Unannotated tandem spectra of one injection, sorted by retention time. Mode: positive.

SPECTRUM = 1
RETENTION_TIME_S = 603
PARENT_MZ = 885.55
m=475.2080;h=20
m=503.2495;h=22
m=519.2426;h=14
m=535.2320;h=17
m=546.2263;h=12
m=547.2336;h=100
m=548.2386;h=27
m=549.2500;h=37
m=607.2546;h=40
m=608.2618;h=39

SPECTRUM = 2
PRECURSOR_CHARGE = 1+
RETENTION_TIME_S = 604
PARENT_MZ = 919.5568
m=475.2115;h=37
m=535.2342;h=41
m=547.2344;h=51
m=548.2407;h=29
m=549.2502;h=63
m=579.2623;h=22
m=581.2377;h=24
m=607.2548;h=59
m=608.2621;h=100
m=609.2660;h=22

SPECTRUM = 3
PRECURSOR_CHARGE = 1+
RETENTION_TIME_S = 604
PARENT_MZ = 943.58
m=459.2177;h=67
m=460.2226;h=69
m=519.2448;h=66
m=531.2397;h=92
m=532.2455;h=65
m=533.2563;h=97
m=579.2216;h=60
m=592.2675;h=100
m=593.2720;h=57
m=608.2614;h=84

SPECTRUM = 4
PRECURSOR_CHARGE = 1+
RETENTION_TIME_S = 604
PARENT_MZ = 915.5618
m=531.2391;h=78
m=532.2427;h=23
m=549.2495;h=100
m=550.2525;h=23
m=577.2443;h=93
m=578.2473;h=23
m=591.2596;h=51
m=608.2622;h=34
m=609.2701;h=80
m=637.2647;h=31

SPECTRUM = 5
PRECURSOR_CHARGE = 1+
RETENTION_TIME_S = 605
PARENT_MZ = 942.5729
m=459.2177;h=64
m=519.2427;h=72
m=531.2396;h=93
m=533.2581;h=82
m=535.2344;h=42
m=547.2343;h=50
m=579.2214;h=60
m=591.2614;h=47
m=592.2678;h=100
m=608.2622;h=73

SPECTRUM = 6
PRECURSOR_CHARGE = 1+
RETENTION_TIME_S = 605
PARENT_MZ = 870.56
m=459.2173;h=17
m=460.2241;h=8
m=492.2519;h=4
m=519.2383;h=9
m=531.2389;h=7
m=532.2451;h=4
m=533.2545;h=100
m=592.2676;h=37
m=593.2754;h=96

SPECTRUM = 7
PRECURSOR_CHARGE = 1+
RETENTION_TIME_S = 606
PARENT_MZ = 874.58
m=460.2210;h=12
m=461.2255;h=13
m=533.2541;h=29
m=534.2574;h=83
m=535.2605;h=80
m=536.2634;h=16
m=593.2728;h=40
m=594.2775;h=100
m=595.2810;h=91
m=596.2839;h=21

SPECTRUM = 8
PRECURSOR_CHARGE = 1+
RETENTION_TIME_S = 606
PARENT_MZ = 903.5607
m=459.2183;h=65
m=519.2411;h=85
m=531.2401;h=82
m=533.2565;h=80
m=537.2521;h=57
m=565.2433;h=65
m=591.2604;h=52
m=592.2682;h=100
m=597.2712;h=52
m=625.2642;h=43

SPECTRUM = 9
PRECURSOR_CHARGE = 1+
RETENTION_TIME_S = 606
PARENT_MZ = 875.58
m=461.2258;h=12
m=533.2538;h=13
m=534.2573;h=54
m=535.2607;h=86
m=536.2637;h=59
m=593.2723;h=17
m=594.2769;h=59
m=595.2805;h=100
m=596.2837;h=75
m=597.2882;h=14

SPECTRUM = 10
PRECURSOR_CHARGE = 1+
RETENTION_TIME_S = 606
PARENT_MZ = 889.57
m=504.2477;h=70
m=531.2390;h=49
m=532.2420;h=83
m=549.2480;h=65
m=550.2528;h=100
m=551.2578;h=47
m=560.2368;h=47
m=592.2637;h=54
m=609.2689;h=47
m=610.2733;h=82

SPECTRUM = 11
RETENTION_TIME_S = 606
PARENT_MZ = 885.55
m=475.2083;h=21
m=501.2314;h=13
m=503.2504;h=21
m=519.2432;h=13
m=535.2321;h=18
m=547.2336;h=100
m=548.2383;h=24
m=549.2502;h=38
m=607.2549;h=38
m=608.2618;h=40

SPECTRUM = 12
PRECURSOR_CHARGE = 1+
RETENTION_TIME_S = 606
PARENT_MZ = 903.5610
m=459.2176;h=76
m=460.2227;h=71
m=519.2415;h=87
m=531.2396;h=100
m=532.2430;h=60
m=533.2554;h=96
m=537.2526;h=63
m=565.2462;h=63
m=592.2690;h=96
m=593.2693;h=74

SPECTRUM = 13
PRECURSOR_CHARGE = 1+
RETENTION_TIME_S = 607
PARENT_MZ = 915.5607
m=531.2391;h=52
m=532.2429;h=32
m=549.2494;h=100
m=550.2526;h=49
m=577.2442;h=90
m=578.2477;h=54
m=591.2598;h=33
m=608.2628;h=34
m=609.2690;h=83
m=610.2733;h=40

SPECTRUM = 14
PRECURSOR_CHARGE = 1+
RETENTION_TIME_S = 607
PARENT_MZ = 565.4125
m=164.0830;h=51
m=165.0909;h=66
m=175.0751;h=78
m=176.0831;h=75
m=203.1066;h=100
m=204.1142;h=39
m=217.1223;h=51
m=281.1044;h=54
m=300.1228;h=80
m=428.3643;h=60

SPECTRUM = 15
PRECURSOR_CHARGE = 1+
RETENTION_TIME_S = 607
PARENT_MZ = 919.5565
m=475.2121;h=33
m=535.2337;h=43
m=547.2342;h=51
m=548.2413;h=31
m=549.2509;h=66
m=579.2632;h=26
m=581.2381;h=26
m=607.2546;h=68
m=608.2626;h=100
m=609.2665;h=23

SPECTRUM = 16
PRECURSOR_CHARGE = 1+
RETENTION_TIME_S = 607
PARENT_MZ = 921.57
m=476.2147;h=36
m=531.2383;h=48
m=536.2358;h=38
m=548.2385;h=48
m=549.2474;h=73
m=550.2538;h=64
m=608.2598;h=100
m=609.2651;h=100
m=825.5316;h=46
m=843.5394;h=72

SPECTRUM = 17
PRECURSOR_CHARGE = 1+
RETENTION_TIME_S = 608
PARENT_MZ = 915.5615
m=475.2099;h=17
m=531.2391;h=52
m=549.2496;h=100
m=550.2526;h=22
m=577.2441;h=100
m=578.2480;h=22
m=591.2606;h=28
m=608.2623;h=32
m=609.2696;h=76
m=637.2643;h=33

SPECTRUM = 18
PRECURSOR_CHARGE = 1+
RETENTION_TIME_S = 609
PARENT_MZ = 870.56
m=459.2172;h=15
m=460.2243;h=7
m=519.2387;h=8
m=531.2396;h=4
m=532.2455;h=4
m=533.2546;h=100
m=592.2678;h=36
m=593.2755;h=100

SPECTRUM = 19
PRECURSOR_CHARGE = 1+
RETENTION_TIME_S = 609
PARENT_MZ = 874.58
m=460.2231;h=12
m=461.2270;h=15
m=533.2561;h=31
m=534.2592;h=85
m=535.2625;h=85
m=536.2659;h=20
m=593.2747;h=41
m=594.2794;h=99
m=595.2832;h=100
m=596.2863;h=25

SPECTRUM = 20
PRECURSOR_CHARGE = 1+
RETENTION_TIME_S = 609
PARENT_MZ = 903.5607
m=459.2205;h=57
m=519.2429;h=100
m=531.2437;h=78
m=533.2591;h=68
m=537.2533;h=76
m=547.2357;h=87
m=565.2489;h=81
m=591.2629;h=62
m=592.2693;h=99
m=597.2739;h=59

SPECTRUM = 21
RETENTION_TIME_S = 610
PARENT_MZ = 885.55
m=475.2078;h=17
m=501.2284;h=14
m=503.2494;h=23
m=519.2425;h=11
m=535.2312;h=13
m=547.2337;h=100
m=548.2380;h=25
m=549.2502;h=32
m=607.2546;h=38
m=608.2610;h=31

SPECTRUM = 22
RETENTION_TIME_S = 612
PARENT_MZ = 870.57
m=459.2178;h=15
m=460.2248;h=7
m=492.2527;h=4
m=519.2389;h=8
m=531.2401;h=6
m=532.2456;h=5
m=533.2552;h=100
m=592.2683;h=37
m=593.2762;h=98

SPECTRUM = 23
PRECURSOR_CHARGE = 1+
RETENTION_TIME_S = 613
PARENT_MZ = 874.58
m=460.2201;h=15
m=461.2255;h=15
m=533.2542;h=29
m=534.2578;h=88
m=535.2611;h=88
m=536.2637;h=18
m=593.2728;h=46
m=594.2778;h=100
m=595.2814;h=94
m=596.2847;h=27

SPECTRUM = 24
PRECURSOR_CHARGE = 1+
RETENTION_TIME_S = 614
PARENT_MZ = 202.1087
m=64.0394;h=6
m=79.0297;h=6
m=93.0448;h=5
m=120.0557;h=15
m=121.0641;h=4
m=134.0714;h=4
m=161.0820;h=100
m=162.0874;h=5
m=179.0930;h=6
m=202.1094;h=13

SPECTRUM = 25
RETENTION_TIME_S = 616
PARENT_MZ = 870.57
m=459.2174;h=16
m=460.2243;h=7
m=492.2528;h=4
m=519.2389;h=9
m=531.2394;h=7
m=532.2446;h=5
m=533.2549;h=100
m=592.2680;h=37
m=593.2758;h=99

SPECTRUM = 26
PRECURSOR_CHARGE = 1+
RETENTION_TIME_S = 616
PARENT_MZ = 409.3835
m=81.0704;h=71
m=95.0860;h=100
m=107.0861;h=31
m=109.1015;h=68
m=121.1013;h=31
m=123.1171;h=44
m=135.1172;h=31
m=137.1325;h=86
m=149.1329;h=26
m=163.1478;h=21

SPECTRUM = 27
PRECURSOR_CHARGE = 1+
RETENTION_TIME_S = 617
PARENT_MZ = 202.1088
m=79.0295;h=5
m=93.0451;h=5
m=120.0558;h=15
m=134.0714;h=4
m=161.0821;h=100
m=162.0878;h=4
m=179.0925;h=6
m=202.1086;h=13

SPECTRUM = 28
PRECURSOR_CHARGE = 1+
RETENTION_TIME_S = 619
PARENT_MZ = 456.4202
m=60.0450;h=15
m=63.9770;h=7
m=81.0704;h=21
m=93.0702;h=7
m=95.0861;h=7
m=107.0857;h=5
m=109.1012;h=5
m=133.1013;h=4
m=135.1169;h=5
m=456.4201;h=100

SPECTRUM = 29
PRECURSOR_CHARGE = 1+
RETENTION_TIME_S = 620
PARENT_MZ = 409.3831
m=81.0702;h=66
m=95.0858;h=100
m=107.0854;h=25
m=109.1012;h=56
m=121.1012;h=29
m=123.1170;h=41
m=135.1168;h=33
m=137.1323;h=59
m=149.1322;h=35
m=163.1479;h=25

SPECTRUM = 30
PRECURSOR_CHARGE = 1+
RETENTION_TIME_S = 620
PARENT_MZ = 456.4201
m=57.0705;h=5
m=60.0450;h=16
m=70.0657;h=5
m=81.0703;h=28
m=93.0702;h=7
m=95.0859;h=9
m=107.0858;h=5
m=109.1013;h=6
m=147.1171;h=4
m=456.4197;h=100

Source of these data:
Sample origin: Euphorbiaceae
Instrument: Q-Exactive Plus
Preparation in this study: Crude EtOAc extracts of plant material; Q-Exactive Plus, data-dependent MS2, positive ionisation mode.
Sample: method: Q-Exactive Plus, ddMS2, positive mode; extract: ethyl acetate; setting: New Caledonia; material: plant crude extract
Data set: New Caledonian Euphorbiaceae part1
